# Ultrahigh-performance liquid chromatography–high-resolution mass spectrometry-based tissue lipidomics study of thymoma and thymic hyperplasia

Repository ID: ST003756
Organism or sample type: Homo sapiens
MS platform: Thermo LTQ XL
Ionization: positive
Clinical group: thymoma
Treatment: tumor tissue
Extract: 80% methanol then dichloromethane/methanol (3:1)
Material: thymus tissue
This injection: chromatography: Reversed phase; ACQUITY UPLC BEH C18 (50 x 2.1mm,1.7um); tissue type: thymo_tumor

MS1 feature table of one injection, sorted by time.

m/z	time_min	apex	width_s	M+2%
132.101	0.07	9.3e4	7	-
113.107	0.11	5.8e4	24	-
111.091	0.23	3.9e4	22	-
115.122	0.33	4.8e4	9	-
121.122	0.44	8.0e4	23	-
384.346	0.46	6.7e4	10	-
628.380	0.48	5.7e4	3	-
650.394	0.48	5.6e4	3	-
672.407	0.48	5.3e4	3	-
694.421	0.48	5.2e4	3	-
716.432	0.48	3.7e4	3	-
606.870	0.48	1.9e4	6	-
104.100	0.51	8.6e4	6	-
344.221	0.51	5.1e4	6	-
564.364	0.51	4.7e4	6	-
521.332	0.51	4.7e4	7	-
608.382	0.51	4.4e4	7	-
160.133	0.51	2.3e4	9	-
416.284	0.51	1.3e4	13	-
196.786	0.52	4.5e4	4	-
321.198	0.52	3.0e4	4	-
350.191	0.52	2.9e4	4	-
569.311	0.52	2.2e4	4	-
371.221	0.52	1.8e4	4	-
181.097	0.52	1.6e4	9	-
564.356	0.54	1.0e5	8	-
327.200	0.54	9.7e4	5	-
585.284	0.54	9.1e4	6	-
148.003	0.54	7.8e4	5	-
525.284	0.54	7.5e4	4	-
269.088	0.54	7.5e4	6	-
114.066	0.54	7.2e4	9	-
182.081	0.54	6.4e4	8	-
462.858	0.54	4.7e4	3	-
198.683	0.54	4.2e4	5	-
446.885	0.54	4.1e4	3	-
169.985	0.54	4.1e4	4	-
277.113	0.54	4.0e4	5	-
106.049	0.54	3.9e4	8	-
232.154	0.54	3.8e4	4	-
794.720	0.54	3.8e4	5	-
294.938	0.54	3.7e4	4	-
372.258	0.54	3.4e4	8	-
629.311	0.54	3.3e4	6	-
170.032	0.54	3.2e4	6	-
429.240	0.54	3.1e4	9	-
154.058	0.54	3.1e4	4	-
284.098	0.54	2.7e4	8	-
321.933	0.54	2.7e4	4	-
652.408	0.54	2.5e4	6	-
218.138	0.54	2.3e4	5	-
965.785	0.54	2.2e4	12	-
181.097	0.54	2.0e4	5	-
241.449	0.54	1.8e4	10	-
182.103	0.54	1.3e4	5	-
310.912	0.55	9.7e4	3	-
328.232	0.55	8.8e4	7	-
112.895	0.55	8.4e4	4	-
146.117	0.55	8.2e4	5	-
185.959	0.55	6.3e4	4	-
120.065	0.55	6.2e4	7	-
273.493	0.55	5.5e4	6	-
203.150	0.55	5.4e4	4	-
163.977	0.55	4.9e4	5	-
307.043	0.55	3.9e4	4	-
291.070	0.55	3.5e4	5	-
176.936	0.55	3.4e4	4	-
342.860	0.55	3.3e4	4	-
198.686	0.55	3.2e4	7	-
368.869	0.55	3.0e4	4	-
151.096	0.55	2.8e4	7	-
198.680	0.55	2.8e4	12	-
150.112	0.55	2.5e4	5	-
114.892	0.55	2.5e4	4	-
171.027	0.55	2.4e4	4	-
618.104	0.55	2.2e4	12	-
478.832	0.55	2.2e4	4	-
130.049	0.55	2.1e4	7	-
152.021	0.55	2.1e4	3	-
154.072	0.55	1.9e4	8	-
232.156	0.55	1.5e4	7	-
1142.266	0.55	1.2e4	4	-
415.166	0.55	1.2e4	6	-
123.055	0.57	9.6e4	8	-
290.211	0.57	8.5e4	5	-
104.112	0.57	8.2e4	8	-
104.100	0.57	6.7e4	7	-
104.101	0.57	6.0e4	6	-
283.741	0.57	5.8e4	8	-
344.213	0.57	2.2e4	5	-
198.676	0.57	2.1e4	6	-
242.925	0.57	2.0e4	4	-
151.097	0.57	1.7e4	10	-
394.872	0.57	1.6e4	4	-
205.096	0.57	1.6e4	5	-
196.868	0.57	1.5e4	9	-
524.455	0.57	1.3e4	6	-
229.154	0.57	1.2e4	8	-
409.193	0.58	6.2e4	7	-
150.058	0.58	5.2e4	8	-
409.160	0.58	5.1e4	6	-
453.193	0.58	3.5e4	5	-
192.909	0.58	2.6e4	5	-
262.237	0.58	2.3e4	5	-
133.060	0.58	1.7e4	11	-
216.062	0.58	1.6e4	9	-
196.710	0.58	1.4e4	8	-
287.244	0.60	5.7e4	7	-
290.268	0.60	4.1e4	6	-
168.123	0.60	3.5e4	6	-
498.256	0.60	1.5e4	6	-
133.097	0.60	1.1e4	5	-
258.110	0.61	5.9e4	9	-
196.791	0.61	4.8e4	9	-
100.075	0.61	3.9e4	7	-
546.303	0.61	1.2e4	8	-
818.406	0.62	3.5e4	4	-
415.201	0.62	3.1e4	7	-
147.112	0.62	3.1e4	11	-
104.071	0.62	2.0e4	9	-
647.279	0.62	1.6e4	4	-
530.272	0.62	1.4e4	6	-
175.119	0.64	6.3e4	8	-
660.443	0.64	2.8e4	5	-
710.456	0.64	2.5e4	6	-
108.060	0.64	1.9e4	6	-
460.236	0.64	1.7e4	4	-
156.076	0.64	1.5e4	8	-
516.329	0.64	8.8e3	4	-
149.063	0.64	8.3e3	9	-
540.304	0.65	8.3e4	6	-
851.540	0.65	2.3e4	6	-
134.044	0.65	2.0e4	11	-
794.726	0.65	1.8e4	10	-
796.474	0.65	1.7e4	7	-
774.958	0.65	1.3e4	7	-
817.979	0.65	1.3e4	6	-
115.068	0.65	1.1e4	6	-
528.267	0.65	1.0e4	6	-
544.360	0.65	1.0e4	5	-
617.731	0.65	7.9e3	5	-
432.249	0.67	9.4e4	5	23
644.449	0.67	5.8e4	5	-
275.282	0.67	3.1e4	4	-
785.513	0.67	2.9e4	9	-
433.251	0.67	2.7e4	7	-
432.198	0.67	1.5e4	4	-
806.434	0.67	1.5e4	4	-
603.390	0.67	1.3e4	7	-
867.405	0.67	1.3e4	4	-
576.314	0.67	1.1e4	8	-
852.397	0.67	9.9e3	4	-
828.444	0.67	9.6e3	7	-
839.992	0.67	9.3e3	6	-
486.282	0.67	9.2e3	6	-
432.255	0.68	5.9e4	7	-
483.246	0.68	2.7e4	7	-
588.379	0.68	1.7e4	8	-
764.501	0.68	1.6e4	6	-
698.461	0.68	1.4e4	7	-
851.556	0.68	1.4e4	4	-
663.889	0.68	1.2e4	5	-
455.179	0.68	1.2e4	8	-
740.393	0.68	9.9e3	4	-
200.237	0.68	9.4e3	5	-
246.152	0.68	9.1e3	5	-
697.450	0.70	9.3e4	6	-
286.310	0.70	6.4e4	4	-
785.501	0.70	5.8e4	5	-
304.299	0.70	4.3e4	6	-
316.284	0.70	3.5e4	4	-
829.526	0.70	3.4e4	5	-
288.289	0.70	2.8e4	5	-
773.953	0.70	2.2e4	6	-
729.926	0.70	2.2e4	5	-
587.384	0.70	1.9e4	6	-
751.939	0.70	1.7e4	9	-
632.744	0.70	1.4e4	5	-
574.040	0.70	1.4e4	6	-
685.900	0.70	1.4e4	7	-
474.282	0.70	1.4e4	10	-
460.241	0.70	1.3e4	7	-
873.556	0.70	1.3e4	4	-
432.210	0.70	1.3e4	3	-
895.568	0.70	1.2e4	4	-
707.923	0.70	1.2e4	7	-
285.209	0.70	1.1e4	7	-
795.980	0.70	1.0e4	5	-
762.405	0.70	9.8e3	5	-
618.064	0.70	9.6e3	6	-
344.219	0.70	9.3e3	7	-
763.488	0.71	6.8e4	7	-
653.424	0.71	6.2e4	6	-
807.515	0.71	5.2e4	6	-
609.397	0.71	3.3e4	5	-
707.914	0.71	2.6e4	5	-
196.793	0.71	2.6e4	6	-
795.966	0.71	2.3e4	7	-
117.138	0.71	2.0e4	9	-
278.247	0.71	1.8e4	5	-
619.862	0.71	9.9e3	5	-
764.993	0.71	9.5e3	5	-
294.242	0.71	8.9e3	9	-
125.107	0.71	8.5e3	5	-
675.437	0.73	7.5e4	5	-
631.411	0.73	6.0e4	5	-
256.263	0.73	3.0e4	5	-
145.169	0.73	2.0e4	9	-
676.448	0.73	1.3e4	5	-
840.564	0.73	9.5e3	5	-
450.201	0.73	7.8e3	4	-
240.180	0.74	7.7e4	7	-
174.160	0.74	4.0e4	5	-
752.511	0.74	2.9e4	5	-
390.356	0.74	2.8e4	5	-
294.206	0.74	1.8e4	5	-
796.538	0.74	1.6e4	5	-
565.371	0.74	1.4e4	6	-
359.325	0.74	1.1e4	5	-
556.366	0.74	1.0e4	5	-
773.440	0.74	9.3e3	5	-
542.322	0.76	6.5e4	6	-
664.460	0.76	4.8e4	5	-
177.033	0.76	4.1e4	12	-
708.486	0.76	3.3e4	6	-
641.362	0.76	1.8e4	4	-
534.355	0.76	1.7e4	5	-
111.091	0.76	1.5e4	8	-
116.143	0.76	1.5e4	9	-
512.342	0.76	1.4e4	5	-
918.595	0.76	1.4e4	4	-
685.388	0.76	1.3e4	4	-
570.280	0.76	1.2e4	5	-
962.620	0.76	1.1e4	5	-
250.956	0.76	8.4e3	5	-
332.118	0.76	8.1e3	5	-
638.327	0.78	8.8e4	5	-
532.382	0.78	8.5e4	5	-
576.408	0.78	8.1e4	5	-
343.331	0.78	7.4e4	5	-
620.434	0.78	6.5e4	5	-
280.263	0.78	5.1e4	6	-
258.279	0.78	4.9e4	5	-
334.214	0.78	4.0e4	5	-
546.279	0.78	2.2e4	5	-
874.568	0.78	2.1e4	7	-
336.229	0.78	1.7e4	6	-
830.542	0.78	1.6e4	14	-
834.574	0.78	1.5e4	5	-
490.331	0.78	1.4e4	5	-
317.114	0.78	1.3e4	4	-
621.300	0.78	1.2e4	4	-
895.499	0.78	1.0e4	4	-
878.599	0.78	1.0e4	4	-
156.076	0.78	1.0e4	17	-
240.153	0.78	8.0e3	4	-
488.357	0.79	9.5e4	5	-
476.276	0.79	7.4e4	5	-
518.322	0.79	6.8e4	7	-
548.272	0.79	6.1e4	4	-
564.246	0.79	5.0e4	5	-
509.285	0.79	4.0e4	5	-
492.307	0.79	2.1e4	6	-
427.066	0.79	2.0e4	4	-
590.319	0.79	1.8e4	4	-
790.547	0.79	1.6e4	6	-
524.281	0.79	1.5e4	6	-
372.309	0.79	1.4e4	4	-
746.521	0.79	1.4e4	5	-
786.518	0.79	1.3e4	10	-
1051.573	0.81	6.5e4	5	-
406.137	0.81	4.6e4	5	-
416.336	0.81	2.9e4	5	-
553.311	0.81	2.4e4	6	-
597.337	0.81	2.1e4	5	-
1111.667	0.81	1.8e4	4	-
702.496	0.81	1.7e4	5	-
606.292	0.81	1.6e4	5	-
658.469	0.81	1.5e4	4	-
958.539	0.81	1.4e4	5	-
477.310	0.81	1.2e4	8	-
131.574	0.81	9.9e3	4	-
522.280	0.81	8.1e3	4	-
547.346	0.82	6.7e4	4	-
356.278	0.82	4.8e4	5	-
465.260	0.82	3.5e4	5	-
1037.652	0.82	1.6e4	4	-
614.444	0.82	1.5e4	4	-
421.233	0.82	1.5e4	5	-
396.331	0.82	7.8e3	4	-
520.323	0.84	7.6e4	7	-
545.322	0.84	5.1e4	4	-
526.311	0.84	4.1e4	5	-
995.604	0.84	3.4e4	6	-
196.795	0.84	3.1e4	7	-
136.086	0.84	2.6e4	5	-
198.685	0.84	2.4e4	13	-
520.302	0.84	2.2e4	6	-
424.340	0.84	2.2e4	7	-
520.379	0.84	2.1e4	4	-
442.351	0.84	1.8e4	5	-
1051.594	0.84	1.7e4	7	-
484.279	0.84	1.7e4	7	-
503.322	0.84	1.6e4	6	-
532.278	0.84	1.6e4	6	-
503.329	0.84	1.5e4	6	-
1113.685	0.84	1.3e4	4	-
130.672	0.84	1.3e4	4	-
520.281	0.84	1.2e4	4	-
520.393	0.84	1.1e4	4	-
125.825	0.84	1.1e4	5	-
570.418	0.84	9.8e3	5	-
241.446	0.84	9.2e3	13	-
1083.579	0.84	9.0e3	6	-
324.289	0.84	8.1e3	5	-
540.248	0.85	9.2e4	5	-
452.276	0.85	8.1e4	6	-
1063.667	0.85	7.7e4	5	24
503.310	0.85	6.8e4	6	-
558.293	0.85	5.8e4	6	-
572.253	0.85	3.6e4	5	-
125.574	0.85	3.5e4	6	-
111.622	0.85	2.9e4	4	-
284.331	0.85	2.5e4	4	-
590.423	0.85	1.8e4	5	-
546.395	0.85	1.7e4	5	-
634.449	0.85	1.5e4	6	-
1025.555	0.85	1.4e4	4	-
618.093	0.85	1.3e4	7	-
953.561	0.85	1.3e4	5	-
608.308	0.85	1.2e4	4	-
516.306	0.85	1.2e4	8	-
678.476	0.85	1.1e4	4	-
136.337	0.85	8.5e3	4	-
1071.636	0.87	6.8e4	6	-
1053.596	0.87	2.4e4	5	-
130.086	0.87	2.2e4	7	-
385.252	0.87	7.8e3	6	-
502.318	0.88	7.7e4	6	-
298.274	0.88	6.3e4	12	-
196.800	0.88	3.8e4	4	-
1039.668	0.88	3.5e4	8	-
374.362	0.88	3.5e4	6	-
502.367	0.88	2.9e4	5	-
400.376	0.88	2.6e4	4	-
361.273	0.88	2.6e4	6	-
794.708	0.88	1.5e4	4	-
288.199	0.88	1.3e4	5	-
618.098	0.88	1.1e4	12	-
398.325	0.88	1.0e4	7	-
315.359	0.88	9.2e3	9	-
508.338	0.89	5.6e4	4	-
548.297	0.89	2.8e4	4	-
1055.606	0.89	2.7e4	4	-
584.307	0.89	2.0e4	4	-
550.288	0.89	1.8e4	7	-
688.518	0.89	1.7e4	4	-
458.346	0.89	1.3e4	4	-
621.394	0.89	1.3e4	4	-
566.261	0.89	1.2e4	4	-
554.321	0.89	9.8e3	4	-
196.877	0.89	8.5e3	11	-
463.129	0.91	4.3e4	4	-
1073.648	0.91	3.6e4	5	-
600.464	0.91	3.2e4	4	-
286.310	0.91	2.4e4	4	-
342.336	0.91	2.4e4	4	-
1032.619	0.91	1.7e4	8	-
644.491	0.91	1.7e4	4	-
368.351	0.91	1.6e4	4	-
574.310	0.91	1.2e4	6	-
466.291	0.91	9.6e3	4	-
172.133	0.91	8.3e3	7	-
1023.636	0.92	9.1e4	5	-
1031.602	0.92	7.8e4	8	-
556.439	0.92	3.6e4	5	-
1033.622	0.92	3.3e4	4	-
1049.650	0.92	3.1e4	6	-
1041.682	0.92	2.5e4	5	-
1015.668	0.92	2.4e4	4	-
973.620	0.92	1.9e4	4	-
184.069	0.92	1.3e4	10	-
614.480	0.92	8.8e3	6	-
999.636	0.94	5.6e4	5	-
560.308	0.94	5.2e4	6	-
512.414	0.94	4.2e4	5	-
1067.698	0.94	2.9e4	5	-
504.344	0.94	2.6e4	4	-
1057.619	0.94	2.5e4	4	-
278.247	0.94	1.8e4	8	-
506.357	0.94	1.7e4	4	-
478.334	0.94	1.7e4	7	-
452.372	0.94	1.5e4	4	-
568.277	0.94	1.3e4	5	-
352.320	0.94	9.2e3	7	-
1101.681	0.94	9.2e3	4	-
1059.636	0.95	7.2e4	4	21
468.388	0.95	3.5e4	6	48
444.367	0.95	3.2e4	5	-
552.303	0.95	2.4e4	5	-
